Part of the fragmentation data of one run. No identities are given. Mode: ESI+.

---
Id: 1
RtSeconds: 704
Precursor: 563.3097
masses: [245.149, 561.395, 246.152, 282.278, 561.325, 545.339, 341.174, 548.341, 272.096, 560.517, 342.171, 561.142, 280.259, 313.216]
heights: [100, 31, 16, 12, 9, 9, 7, 6, 6, 5, 5, 4, 4, 4]

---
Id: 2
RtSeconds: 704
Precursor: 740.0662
masses: [242.134, 737.496, 738.490, 679.473, 117.091, 141.051, 202.082, 170.084, 175.110, 185.082, 554.370, 563.382, 389.251, 621.418]
heights: [100, 93, 55, 43, 41, 38, 38, 34, 34, 34, 33, 33, 30, 30]

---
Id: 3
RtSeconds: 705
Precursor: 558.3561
masses: [197.080, 357.068, 225.041, 517.272, 225.063, 208.028, 227.036, 358.073, 266.996, 301.055, 121.100, 371.223, 356.074, 224.058]
heights: [100, 95, 62, 52, 38, 37, 37, 36, 36, 36, 34, 33, 33, 33]

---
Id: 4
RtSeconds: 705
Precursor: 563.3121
masses: [561.394, 561.320, 245.150, 310.307, 322.306, 282.278, 295.200, 561.121, 262.142, 560.137, 327.329, 545.328, 327.124, 159.111]
heights: [100, 35, 19, 17, 15, 11, 10, 9, 9, 9, 9, 8, 7, 7]

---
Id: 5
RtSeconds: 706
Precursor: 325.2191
masses: [156.077, 143.074, 325.218, 157.084, 323.181, 170.097, 277.237, 179.113, 323.118, 323.340, 272.152, 310.167, 280.154, 297.015]
heights: [100, 55, 40, 32, 32, 19, 19, 17, 17, 16, 15, 15, 15, 15]

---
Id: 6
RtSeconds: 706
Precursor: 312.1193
masses: [266.126, 185.068, 167.057, 213.063, 267.130, 195.054, 248.122, 186.074, 140.048, 268.148, 214.068, 310.248, 267.174, 120.093]
heights: [100, 97, 73, 51, 33, 32, 21, 15, 15, 11, 11, 10, 10, 8]

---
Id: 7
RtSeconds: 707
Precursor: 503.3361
masses: [177.086, 253.139, 207.098, 163.071, 178.086, 193.120, 295.187, 281.170, 399.267, 357.227, 223.128, 461.277, 254.141, 337.234]
heights: [100, 34, 16, 16, 12, 10, 9, 7, 5, 5, 4, 4, 3, 3]

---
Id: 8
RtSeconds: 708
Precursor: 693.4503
masses: [679.465, 117.088, 505.326, 525.350, 146.093, 563.375, 144.077, 622.419, 102.067, 691.347, 168.105, 322.209, 233.177, 197.128]
heights: [100, 83, 81, 71, 67, 63, 60, 60, 58, 54, 47, 46, 46, 43]

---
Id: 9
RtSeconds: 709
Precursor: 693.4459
masses: [679.464, 467.314, 621.417, 506.332, 131.082, 124.077, 447.290, 102.066, 505.333, 175.131, 117.087, 212.132, 525.349, 563.373]
heights: [100, 95, 85, 71, 69, 67, 66, 64, 63, 60, 57, 57, 55, 55]

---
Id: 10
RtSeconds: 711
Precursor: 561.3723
masses: [559.125, 559.514, 365.246, 559.444, 517.282, 177.087, 203.109, 243.061, 559.296, 559.385, 282.273, 519.283, 197.083, 281.166]
heights: [100, 98, 59, 46, 44, 41, 36, 36, 36, 32, 32, 25, 25, 24]

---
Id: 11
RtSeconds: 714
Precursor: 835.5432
masses: [330.993, 312.986, 328.981, 583.278, 584.274, 177.115, 175.130, 115.071, 193.113, 585.277, 313.985, 186.129, 581.258, 679.468]
heights: [100, 82, 82, 75, 55, 50, 45, 43, 43, 42, 39, 38, 35, 30]

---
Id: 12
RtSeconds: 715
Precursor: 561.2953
masses: [559.518, 559.133, 559.382, 177.084, 257.072, 517.284, 272.098, 197.082, 322.301, 163.148, 531.295, 408.191, 339.110, 515.283]
heights: [100, 67, 30, 24, 23, 23, 19, 16, 15, 13, 13, 13, 12, 12]

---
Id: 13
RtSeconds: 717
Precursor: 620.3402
masses: [540.007, 477.984, 558.014, 475.991, 455.984, 393.969, 415.972, 239.093, 413.972, 207.086, 221.082, 541.009, 331.954, 103.075]
heights: [100, 36, 34, 27, 18, 18, 15, 14, 14, 11, 11, 11, 10, 9]

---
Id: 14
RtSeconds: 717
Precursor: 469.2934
masses: [409.282, 272.193, 133.099, 339.234, 153.077, 322.235, 271.077, 424.247, 149.134, 467.329, 244.135, 399.789, 242.114, 310.252]
heights: [100, 89, 82, 80, 77, 77, 77, 77, 76, 75, 74, 74, 73, 72]

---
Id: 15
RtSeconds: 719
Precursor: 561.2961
masses: [559.514, 559.127, 559.379, 257.078, 517.264, 475.274, 503.276, 272.095, 559.435, 280.266, 106.037, 518.289, 308.306, 366.246]
heights: [100, 30, 28, 19, 10, 9, 9, 8, 8, 8, 8, 7, 7, 7]

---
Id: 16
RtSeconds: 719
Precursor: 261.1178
masses: [115.068, 119.089, 163.144, 146.095, 189.134, 113.061, 183.084, 161.123, 137.103, 259.183]
heights: [100, 100, 97, 90, 87, 85, 77, 74, 69, 69]

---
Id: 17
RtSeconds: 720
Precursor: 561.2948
masses: [559.518, 559.383, 559.129, 281.258, 280.263, 351.049, 282.274, 525.358, 517.287, 518.277, 272.099, 206.089, 294.270, 503.269]
heights: [100, 55, 46, 12, 12, 11, 10, 9, 9, 6, 6, 6, 6, 6]

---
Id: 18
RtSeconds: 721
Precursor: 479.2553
masses: [477.254, 432.210, 434.200, 379.207, 226.041, 281.171, 165.051, 105.066, 299.064, 283.178, 461.315, 171.097, 225.034, 211.057]
heights: [100, 95, 86, 69, 66, 65, 55, 53, 53, 51, 50, 48, 48, 47]

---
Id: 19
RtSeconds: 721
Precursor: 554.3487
masses: [355.068, 223.061, 356.069, 299.058, 371.101, 285.008, 357.066, 225.038, 281.048, 266.995, 372.104, 297.083, 224.061, 300.062]
heights: [100, 59, 28, 28, 25, 24, 20, 19, 17, 13, 11, 10, 9, 8]

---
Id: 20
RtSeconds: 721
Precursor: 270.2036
masses: [225.158, 140.107, 207.145, 168.097, 226.153, 167.115, 208.153, 98.064, 226.255, 99.063, 211.117, 126.079, 155.101, 195.125]
heights: [100, 26, 23, 19, 19, 12, 10, 7, 7, 5, 5, 4, 4, 4]

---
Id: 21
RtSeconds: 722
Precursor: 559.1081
masses: [357.068, 225.055, 223.062, 356.071, 283.047, 269.000, 358.067, 300.058, 226.042, 301.057, 299.063, 302.055, 207.030, 287.010]
heights: [100, 96, 79, 59, 56, 54, 53, 51, 48, 43, 42, 41, 40, 38]

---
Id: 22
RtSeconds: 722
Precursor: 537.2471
masses: [282.277, 355.068, 283.283, 299.305, 285.010, 299.060, 281.292, 266.999, 223.062, 225.041, 356.071, 300.302, 281.042, 371.099]
heights: [100, 19, 17, 16, 13, 13, 11, 8, 8, 7, 6, 5, 5, 4]

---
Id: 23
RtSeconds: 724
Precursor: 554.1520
masses: [223.061, 355.069, 299.060, 225.041, 266.996, 285.009, 281.050, 356.068, 300.060, 207.030, 224.061, 357.066, 286.008, 282.051]
heights: [100, 75, 68, 46, 45, 38, 38, 25, 22, 20, 16, 14, 13, 12]

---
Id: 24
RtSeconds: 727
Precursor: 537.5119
masses: [282.277, 283.280, 281.291, 299.306, 254.245, 283.030, 284.283, 267.035]
heights: [100, 17, 16, 13, 3, 3, 2, 2]

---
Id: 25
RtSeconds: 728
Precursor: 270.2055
masses: [225.156, 168.099, 207.147, 226.156, 140.102, 227.161, 167.116, 150.091, 169.081, 224.132, 147.077, 173.128, 98.053, 179.116]
heights: [100, 68, 31, 20, 17, 11, 9, 8, 6, 6, 6, 6, 6, 5]

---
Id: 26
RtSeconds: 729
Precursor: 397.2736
masses: [165.087, 243.071, 291.172, 336.224, 394.348, 349.202, 395.198, 181.118, 137.081, 395.275, 227.144, 233.173, 153.134, 149.057]
heights: [100, 47, 39, 39, 27, 25, 25, 25, 24, 23, 22, 20, 19, 18]

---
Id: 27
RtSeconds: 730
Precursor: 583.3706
masses: [549.484, 117.089, 581.117, 175.134, 389.249, 558.005, 313.272, 177.113, 580.363, 282.286, 581.347, 233.168, 283.148, 429.301]
heights: [100, 95, 73, 68, 67, 60, 57, 49, 48, 47, 44, 44, 41, 40]

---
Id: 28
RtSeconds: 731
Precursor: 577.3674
masses: [177.086, 295.187, 207.096, 575.412, 253.138, 223.127, 193.117, 178.088, 296.187, 208.099, 367.246, 265.176, 224.137, 254.139]
heights: [100, 34, 27, 24, 22, 19, 17, 8, 8, 6, 6, 5, 4, 4]

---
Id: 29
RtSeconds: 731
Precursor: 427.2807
masses: [339.232, 298.163, 391.268, 382.225, 299.169, 108.045, 425.294, 171.012, 197.127, 213.136, 308.099, 210.137, 409.110, 344.196]
heights: [100, 76, 60, 57, 49, 35, 35, 34, 30, 29, 28, 28, 27, 27]

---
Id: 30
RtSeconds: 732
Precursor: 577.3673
masses: [177.087, 207.097, 295.188, 253.137, 223.127, 178.090, 193.116, 337.234, 296.186, 208.098, 341.225, 371.239, 265.178, 575.433]
heights: [100, 27, 22, 20, 18, 15, 14, 7, 6, 5, 5, 4, 4, 4]

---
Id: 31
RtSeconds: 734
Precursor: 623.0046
masses: [540.004, 477.986, 558.013, 393.971, 475.994, 455.986, 331.950, 413.973, 415.971, 351.959, 289.942, 541.010, 290.929, 559.018]
heights: [100, 37, 37, 29, 28, 21, 17, 16, 14, 13, 10, 9, 9, 8]

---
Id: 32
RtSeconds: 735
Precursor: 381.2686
masses: [291.166, 336.227, 234.111, 112.075, 236.127, 279.171, 337.225, 265.153, 292.169, 150.086, 126.092, 306.209, 335.250, 225.160]
heights: [100, 83, 47, 21, 18, 17, 16, 15, 13, 12, 12, 12, 11, 10]

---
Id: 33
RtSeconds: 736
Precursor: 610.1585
masses: [355.068, 356.068, 239.094, 285.008, 299.061, 266.998, 281.050, 221.082, 357.067, 149.042, 400.982, 167.053, 415.035, 147.062]
heights: [100, 38, 37, 35, 33, 29, 27, 26, 19, 18, 16, 14, 11, 10]

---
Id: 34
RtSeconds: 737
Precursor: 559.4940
masses: [515.318, 223.123, 247.211, 557.380, 283.019, 518.276, 517.276, 251.027, 133.056, 504.279, 119.079, 162.024, 237.096, 117.095]
heights: [100, 97, 78, 61, 59, 59, 57, 52, 50, 49, 48, 47, 46, 45]

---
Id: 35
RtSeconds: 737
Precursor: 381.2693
masses: [336.225, 291.167, 234.109, 180.102, 126.092, 236.126, 379.207, 206.113, 265.154, 95.089, 178.080, 337.263, 263.136, 191.072]
heights: [100, 75, 34, 22, 19, 16, 14, 13, 11, 11, 11, 10, 10, 10]

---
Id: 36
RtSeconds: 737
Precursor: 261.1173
masses: [259.185, 143.083, 220.177, 242.243, 167.076, 197.078, 177.112, 243.149, 126.054, 232.206, 201.114, 229.004, 207.090, 233.100]
heights: [100, 77, 69, 62, 61, 56, 55, 55, 53, 52, 51, 51, 50, 49]

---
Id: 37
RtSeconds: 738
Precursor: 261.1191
masses: [214.141, 185.138, 175.144, 110.092, 191.113, 219.186, 147.089, 133.101, 221.177, 164.113, 259.314, 202.092, 217.068, 178.131]
heights: [100, 79, 72, 68, 61, 58, 55, 53, 50, 49, 48, 47, 47, 46]

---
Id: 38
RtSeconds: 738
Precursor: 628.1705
masses: [355.068, 223.060, 285.008, 299.059, 356.069, 225.044, 371.095, 281.051, 359.028, 333.202, 267.001, 357.068, 224.061, 297.079]
heights: [100, 56, 42, 41, 40, 26, 25, 22, 19, 19, 17, 14, 14, 12]

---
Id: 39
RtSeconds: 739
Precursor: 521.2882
masses: [463.312, 519.375, 435.188, 101.058, 257.099, 287.046, 271.202, 177.096, 222.133, 124.071, 185.043, 362.192, 176.155, 124.088]
heights: [100, 49, 38, 37, 35, 34, 33, 33, 32, 30, 29, 29, 28, 28]

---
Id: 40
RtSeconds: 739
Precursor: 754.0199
masses: [173.151, 233.173, 175.134, 563.375, 277.217, 168.107, 679.462, 231.192, 751.492, 117.088, 496.835, 737.503, 157.119, 380.247]
heights: [100, 69, 54, 48, 44, 43, 40, 40, 36, 36, 32, 30, 28, 28]

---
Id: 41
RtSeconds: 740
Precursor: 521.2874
masses: [463.302, 464.308, 519.359, 183.098, 141.013, 298.339, 518.471, 257.093, 177.093, 183.921, 435.196, 199.147, 399.151, 258.090]
heights: [100, 40, 32, 26, 25, 25, 25, 25, 24, 22, 22, 19, 18, 18]

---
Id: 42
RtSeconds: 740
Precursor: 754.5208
masses: [233.173, 277.214, 117.089, 168.104, 751.495, 313.190, 173.151, 563.375, 115.111, 505.342, 175.131, 186.120, 751.167, 754.528]
heights: [100, 99, 87, 86, 86, 82, 78, 76, 74, 53, 53, 53, 52, 50]

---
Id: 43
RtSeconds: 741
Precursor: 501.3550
masses: [213.032, 137.095, 499.323, 353.365, 193.079, 484.413, 126.058, 230.976, 457.297, 321.258, 219.063, 457.356, 499.399, 168.979]
heights: [100, 92, 89, 84, 82, 73, 73, 70, 70, 69, 68, 68, 68, 67]

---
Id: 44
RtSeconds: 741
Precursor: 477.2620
masses: [419.273, 181.097, 434.196, 432.204, 294.169, 109.102, 213.070, 379.214, 163.113, 351.140, 294.060, 183.095, 147.077, 124.096]
heights: [100, 34, 33, 31, 30, 27, 24, 23, 21, 21, 20, 20, 19, 18]

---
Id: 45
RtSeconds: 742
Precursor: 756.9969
masses: [102.064, 117.085, 186.120, 487.322, 175.128, 679.468, 754.499, 153.099, 115.110, 157.117, 389.256, 185.131, 197.084, 622.423]
heights: [100, 74, 72, 66, 65, 64, 59, 58, 56, 55, 55, 51, 51, 49]

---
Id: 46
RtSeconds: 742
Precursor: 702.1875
masses: [355.069, 371.097, 356.068, 700.471, 429.085, 297.081, 299.063, 223.061, 505.335, 341.012, 699.975, 175.128, 445.126, 124.075]
heights: [100, 57, 33, 33, 31, 25, 25, 22, 19, 19, 18, 15, 15, 14]

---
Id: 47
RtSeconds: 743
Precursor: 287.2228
masses: [225.157, 123.078, 163.111, 95.082, 226.172, 171.112, 179.144, 147.118, 109.101, 226.142, 168.098, 140.109, 165.125, 217.157]
heights: [100, 44, 38, 31, 27, 27, 23, 20, 20, 19, 19, 18, 17, 17]

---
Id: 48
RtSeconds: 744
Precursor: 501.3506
masses: [193.013, 461.262, 485.322, 194.014, 219.033, 499.356, 486.329, 330.010, 457.300, 173.045, 135.115, 163.075, 243.070, 170.024]
heights: [100, 100, 64, 60, 57, 55, 55, 54, 52, 51, 50, 50, 49, 48]

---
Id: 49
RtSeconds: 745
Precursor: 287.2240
masses: [225.156, 163.108, 123.083, 105.069, 165.127, 168.099, 207.149, 157.098, 179.141, 121.101, 231.176, 175.107, 218.158, 136.082]
heights: [100, 47, 24, 20, 19, 18, 17, 17, 17, 16, 15, 15, 14, 14]

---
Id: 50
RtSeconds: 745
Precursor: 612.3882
masses: [355.068, 356.067, 299.061, 357.068, 285.009, 415.033, 239.092, 400.981, 281.049, 418.989, 221.085, 149.041, 358.066, 266.996]
heights: [100, 25, 25, 24, 17, 15, 13, 12, 12, 11, 11, 10, 10, 9]

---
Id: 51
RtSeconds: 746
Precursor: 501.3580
masses: [463.317, 485.316, 462.281, 166.098, 481.320, 320.169, 461.277, 381.339, 404.341, 151.084, 255.163, 443.319, 175.094, 485.286]
heights: [100, 85, 74, 68, 66, 65, 64, 61, 60, 54, 53, 49, 48, 46]

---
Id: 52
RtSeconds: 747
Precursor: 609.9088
masses: [355.067, 356.068, 299.060, 285.010, 221.083, 233.171, 371.097, 223.063, 357.070, 281.049, 266.996, 239.093, 415.037, 286.014]
heights: [100, 24, 24, 22, 20, 18, 17, 15, 14, 14, 12, 11, 10, 8]

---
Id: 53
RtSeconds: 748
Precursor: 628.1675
masses: [355.068, 223.062, 285.008, 299.059, 356.069, 225.042, 281.049, 266.997, 359.026, 357.065, 371.102, 300.063, 207.030, 341.018]
heights: [100, 50, 47, 42, 38, 33, 30, 25, 19, 18, 15, 11, 10, 10]

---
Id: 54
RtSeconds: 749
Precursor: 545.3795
masses: [177.087, 295.184, 193.117, 337.233, 281.174, 178.091, 163.069, 296.190, 207.097, 193.008, 399.261, 305.135, 223.128, 367.250]
heights: [100, 34, 20, 17, 15, 12, 10, 10, 9, 7, 7, 7, 6, 3]

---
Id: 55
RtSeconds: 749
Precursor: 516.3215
masses: [177.086, 495.330, 251.165, 302.241, 499.261, 299.073, 473.282, 514.397, 443.263, 514.303, 216.127, 253.238, 482.371, 203.191]
heights: [100, 68, 67, 67, 62, 60, 60, 56, 53, 53, 48, 48, 45, 44]

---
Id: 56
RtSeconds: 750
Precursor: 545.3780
masses: [177.085, 337.237, 399.273, 305.137, 295.191, 193.120, 163.070, 367.242, 239.120, 543.285, 249.143, 373.265, 179.098, 102.125]
heights: [100, 40, 27, 19, 16, 15, 9, 8, 8, 6, 6, 6, 6, 5]

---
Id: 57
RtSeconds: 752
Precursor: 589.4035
masses: [587.466, 587.569, 283.260, 586.718, 586.509, 432.262, 185.085, 305.201, 293.222, 282.159, 218.077, 175.027, 331.223, 247.132]
heights: [100, 95, 94, 89, 86, 73, 69, 69, 66, 66, 64, 61, 61, 58]

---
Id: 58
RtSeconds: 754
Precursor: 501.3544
masses: [499.378, 485.327, 191.141, 260.186, 401.306, 119.083, 455.444, 193.009, 177.082, 178.045, 193.115, 244.212, 168.077, 375.315]
heights: [100, 98, 75, 73, 60, 60, 57, 56, 55, 55, 53, 52, 52, 52]

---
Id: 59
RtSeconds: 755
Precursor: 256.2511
masses: [212.127, 210.110, 155.071, 124.069, 210.190, 214.133, 182.115, 130.125, 154.085, 98.982, 171.054, 214.100, 201.111, 239.150]
heights: [100, 95, 62, 38, 30, 27, 26, 26, 26, 24, 24, 22, 20, 20]

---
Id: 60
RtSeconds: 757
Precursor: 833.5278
masses: [583.278, 584.280, 309.280, 467.809, 330.992, 496.831, 190.118, 233.174, 554.369, 737.507, 131.088, 679.459, 117.092, 565.255]
heights: [100, 51, 48, 41, 40, 39, 39, 39, 36, 35, 35, 34, 31, 31]

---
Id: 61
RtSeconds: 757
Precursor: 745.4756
masses: [679.457, 310.281, 309.278, 743.755, 447.289, 743.504, 380.246, 563.373, 612.414, 621.408, 505.327, 115.075, 117.095, 467.305]
heights: [100, 92, 82, 77, 68, 65, 64, 63, 60, 58, 54, 54, 53, 53]

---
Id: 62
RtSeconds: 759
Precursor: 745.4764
masses: [525.358, 505.334, 621.420, 124.080, 679.465, 743.754, 190.123, 102.071, 175.113, 197.077, 186.114, 144.077, 519.359, 447.298]
heights: [100, 87, 84, 83, 82, 80, 79, 77, 75, 75, 70, 69, 65, 64]

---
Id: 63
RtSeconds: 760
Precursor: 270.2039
masses: [225.157, 168.100, 140.106, 207.147, 167.117, 226.145, 126.088, 169.085, 169.103, 150.085, 167.067, 179.116, 227.141, 98.057]
heights: [100, 33, 24, 21, 17, 16, 12, 6, 6, 5, 5, 4, 4, 4]

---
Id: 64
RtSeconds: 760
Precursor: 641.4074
masses: [117.088, 233.171, 124.079, 305.212, 422.289, 447.286, 476.286, 387.237, 203.125, 562.701, 397.251, 146.095, 399.345, 168.107]
heights: [100, 73, 71, 60, 56, 53, 48, 45, 45, 45, 42, 41, 41, 40]

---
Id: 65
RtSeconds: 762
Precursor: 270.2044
masses: [225.158, 168.100, 167.117, 207.150, 140.106, 226.161, 150.086, 126.090, 179.115, 169.083, 208.147, 141.104, 143.072, 98.059]
heights: [100, 44, 31, 17, 16, 14, 7, 6, 6, 6, 6, 5, 4, 4]

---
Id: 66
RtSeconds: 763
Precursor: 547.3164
masses: [545.364, 257.077, 396.304, 258.083, 544.390, 393.208, 102.125, 151.066, 192.033, 326.158, 363.270, 272.104, 137.051, 243.065]
heights: [100, 25, 10, 10, 8, 6, 5, 5, 5, 5, 5, 5, 4, 4]

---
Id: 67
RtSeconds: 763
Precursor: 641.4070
masses: [117.088, 233.171, 115.075, 186.120, 175.127, 506.335, 447.295, 561.366, 146.093, 525.851, 291.213, 531.366, 257.194, 364.972]
heights: [100, 72, 57, 51, 43, 38, 38, 37, 36, 36, 36, 32, 31, 31]

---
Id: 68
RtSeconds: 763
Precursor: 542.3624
masses: [197.081, 396.300, 157.120, 539.243, 296.220, 485.335, 163.157, 245.123, 399.250, 301.121, 115.057, 193.162, 122.106, 203.176]
heights: [100, 44, 30, 21, 19, 17, 17, 17, 16, 16, 15, 15, 14, 14]

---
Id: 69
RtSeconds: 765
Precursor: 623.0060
masses: [540.006, 477.987, 558.015, 393.974, 415.972, 475.992, 331.952, 455.984, 621.431, 541.011, 351.962, 329.956, 413.974, 291.936]
heights: [100, 48, 35, 31, 24, 23, 18, 15, 14, 14, 14, 11, 10, 8]

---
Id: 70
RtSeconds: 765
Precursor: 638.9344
masses: [117.086, 133.085, 166.087, 175.128, 233.176, 131.087, 635.422, 637.162, 620.730, 621.416, 635.482, 322.202, 636.129, 636.405]
heights: [100, 50, 47, 43, 36, 34, 33, 33, 31, 31, 30, 29, 28, 28]

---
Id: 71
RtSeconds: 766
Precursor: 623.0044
masses: [540.006, 477.986, 558.018, 393.971, 475.997, 455.983, 331.952, 541.006, 413.975, 289.944, 309.943, 559.019, 621.432, 351.955]
heights: [100, 39, 31, 27, 22, 21, 17, 14, 12, 12, 12, 11, 10, 9]

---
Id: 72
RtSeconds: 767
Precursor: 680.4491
masses: [495.263, 607.390, 551.328, 663.451, 496.267, 608.394, 552.330, 439.195, 678.454, 664.467, 678.940, 677.490, 186.118, 438.287]
heights: [100, 98, 89, 48, 41, 37, 32, 27, 26, 22, 16, 14, 11, 11]

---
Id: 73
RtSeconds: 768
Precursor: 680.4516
masses: [495.265, 551.329, 607.390, 496.272, 663.459, 552.334, 439.202, 664.456, 608.404, 677.437, 680.460, 497.277, 678.420, 313.197]
heights: [100, 75, 51, 37, 35, 27, 26, 25, 20, 20, 20, 17, 15, 12]

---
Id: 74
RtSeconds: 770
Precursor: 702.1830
masses: [355.067, 341.018, 223.065, 285.011, 299.058, 300.062, 359.032, 267.000, 505.337, 371.100, 281.048, 372.101, 563.375, 147.063]
heights: [100, 28, 20, 19, 19, 17, 17, 16, 16, 14, 14, 13, 12, 12]

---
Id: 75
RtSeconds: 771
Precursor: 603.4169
masses: [177.086, 193.118, 601.526, 207.102, 223.131, 295.196, 413.285, 367.240, 337.234, 265.174, 574.386, 96.058, 522.548, 99.079]
heights: [100, 45, 32, 15, 15, 15, 15, 12, 11, 11, 10, 10, 9, 9]

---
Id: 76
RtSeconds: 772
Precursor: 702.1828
masses: [355.069, 223.061, 299.061, 281.046, 341.019, 356.073, 371.096, 285.004, 266.999, 621.420, 124.072, 679.471, 225.035, 359.023]
heights: [100, 43, 34, 27, 24, 24, 18, 15, 14, 14, 12, 11, 11, 11]

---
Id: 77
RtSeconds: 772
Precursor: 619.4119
masses: [177.087, 540.006, 295.186, 223.128, 193.119, 207.096, 558.015, 178.089, 477.989, 393.972, 265.173, 253.141, 413.977, 337.232]
heights: [100, 40, 35, 27, 22, 21, 14, 14, 14, 13, 13, 12, 10, 9]

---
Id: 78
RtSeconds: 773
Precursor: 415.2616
masses: [381.281, 413.297, 336.219, 291.169, 279.170, 344.196, 413.251, 413.370, 274.210, 336.270, 268.194, 372.238, 333.060, 234.109]
heights: [100, 93, 59, 46, 30, 30, 24, 24, 24, 22, 21, 21, 21, 20]

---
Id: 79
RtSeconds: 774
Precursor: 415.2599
masses: [381.289, 413.285, 336.231, 115.122, 291.161, 234.107, 145.071, 131.086, 382.281, 283.202, 281.186, 231.212, 241.872, 112.078]
heights: [100, 39, 14, 10, 8, 7, 7, 7, 6, 6, 6, 6, 6, 6]

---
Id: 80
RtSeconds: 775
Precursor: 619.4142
masses: [177.086, 295.184, 540.004, 223.128, 265.175, 193.118, 207.096, 178.088, 337.235, 477.988, 253.139, 266.180, 296.189, 341.222]
heights: [100, 39, 26, 24, 22, 22, 16, 15, 11, 10, 10, 8, 7, 7]

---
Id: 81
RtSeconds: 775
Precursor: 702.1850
masses: [355.068, 223.062, 359.026, 356.068, 299.059, 281.051, 285.006, 341.016, 429.086, 371.099, 225.041, 357.067, 266.997, 360.025]
heights: [100, 46, 40, 35, 32, 27, 27, 27, 24, 23, 19, 19, 14, 12]

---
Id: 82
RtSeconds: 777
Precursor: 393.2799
masses: [149.020, 150.024, 348.225, 115.966, 349.215, 150.079, 174.988, 391.314, 391.223, 327.235, 255.214, 361.275, 226.089, 330.157]
heights: [100, 20, 14, 7, 6, 6, 5, 5, 5, 4, 4, 4, 4, 4]

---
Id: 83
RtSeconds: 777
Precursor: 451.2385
masses: [415.278, 413.268, 416.285, 301.140, 449.299, 95.086, 226.048, 449.210, 223.142, 417.280, 375.918, 167.066, 228.015, 327.222]
heights: [100, 31, 17, 17, 11, 10, 7, 7, 7, 7, 6, 6, 6, 6]

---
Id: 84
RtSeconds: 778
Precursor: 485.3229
masses: [177.086, 193.115, 178.090, 207.099, 296.186, 413.284, 483.386, 295.185, 295.204, 95.067, 325.225, 218.097, 153.127, 148.058]
heights: [100, 30, 23, 12, 12, 11, 10, 10, 9, 7, 7, 7, 6, 6]

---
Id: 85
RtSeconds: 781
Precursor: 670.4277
masses: [447.292, 175.133, 157.098, 117.088, 583.900, 410.264, 621.427, 233.172, 467.310, 525.355, 186.122, 563.377, 400.268, 311.206]
heights: [100, 71, 62, 56, 56, 54, 52, 50, 50, 50, 49, 49, 47, 46]

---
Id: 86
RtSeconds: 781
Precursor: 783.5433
masses: [393.295, 173.151, 413.266, 781.189, 231.190, 117.089, 414.275, 380.236, 177.110, 215.144, 153.096, 115.110, 781.533, 438.291]
heights: [100, 75, 58, 52, 43, 40, 39, 36, 33, 32, 32, 29, 29, 28]

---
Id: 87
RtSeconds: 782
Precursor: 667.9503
masses: [175.132, 467.312, 371.238, 389.246, 313.184, 634.480, 234.184, 429.269, 447.285, 612.414, 188.107, 311.305, 117.084, 173.131]
heights: [100, 56, 54, 34, 32, 30, 30, 29, 28, 27, 26, 25, 25, 24]

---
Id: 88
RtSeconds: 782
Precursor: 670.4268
masses: [117.087, 621.425, 505.333, 124.080, 389.253, 496.319, 102.065, 157.110, 447.295, 186.125, 563.370, 667.440, 233.174, 438.276]
heights: [100, 95, 77, 77, 73, 62, 61, 59, 56, 55, 52, 49, 48, 47]

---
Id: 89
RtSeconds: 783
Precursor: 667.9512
masses: [175.131, 233.173, 447.289, 389.251, 633.484, 255.157, 525.358, 295.230, 666.444, 351.729, 371.245, 99.078, 115.069, 331.206]
heights: [100, 72, 67, 64, 62, 61, 56, 54, 54, 54, 52, 50, 49, 48]

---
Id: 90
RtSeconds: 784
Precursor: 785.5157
masses: [783.530, 783.285, 117.092, 173.155, 783.182, 783.575, 782.186, 621.421, 214.152, 186.121, 525.347, 783.048, 233.173, 185.131]
heights: [100, 94, 90, 62, 57, 53, 52, 50, 49, 46, 44, 41, 40, 35]

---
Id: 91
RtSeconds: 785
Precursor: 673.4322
masses: [670.454, 670.961, 671.460, 389.247, 621.416, 505.332, 351.230, 496.328, 215.145, 563.366, 409.267, 168.108, 186.131, 467.298]
heights: [100, 75, 56, 13, 13, 12, 11, 11, 11, 11, 10, 9, 9, 8]

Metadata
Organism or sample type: Pseudoalteromonas sp.
MS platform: maXis
Run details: medium: M1 agar; treatment: monoculture (no partner); strain: CO325X; extract: ethyl acetate
Project: Pseudoalteromonas sp. genome mining.
Repository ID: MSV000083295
